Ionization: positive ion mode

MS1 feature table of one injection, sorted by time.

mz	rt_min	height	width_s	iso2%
724.371	52.82	1.5e4	16	-
1122.645	52.82	1.3e4	26	-
808.594	52.82	1.3e4	21	-
1072.312	52.82	9.5e3	24	-
630.192	52.82	9.3e3	8	-
1385.825	52.85	3.3e4	29	-
648.352	52.85	2.6e4	10	-
616.502	52.85	2.2e4	19	-
607.303	52.85	1.8e4	19	-
117.591	52.85	7.8e3	20	-
1125.801	52.85	6.9e3	21	-
800.537	52.88	3.5e4	31	-
794.561	52.88	2.7e4	21	-
1132.741	52.88	1.5e4	64	-
1387.830	52.88	1.4e4	19	-
236.182	52.90	3.1e4	16	-
799.493	52.90	1.1e4	34	-
799.518	52.90	1.0e4	21	-
235.165	52.93	4.0e4	13	-
308.000	52.93	3.3e4	7	-
376.022	52.93	2.1e4	32	-
1199.189	52.93	1.7e4	26	-
271.188	52.93	7.8e3	24	-
363.181	52.96	2.3e4	76	-
470.357	52.96	1.0e4	7	-
382.029	52.99	2.8e4	18	-
1294.368	52.99	1.2e4	23	-
1028.516	52.99	1.1e4	21	-
1148.323	52.99	6.6e3	11	-
726.300	53.01	2.7e4	68	-
189.018	53.01	1.9e4	19	-
1123.468	53.01	7.5e3	7	-
378.048	53.04	1.2e4	72	-
810.956	53.04	6.4e3	22	-
1125.614	53.07	3.3e4	235	-
1383.398	53.07	1.3e4	59	-
377.047	53.07	1.3e4	23	-
1146.328	53.07	9.4e3	34	-
1101.773	53.07	8.2e3	18	-
541.280	53.07	8.1e3	11	-
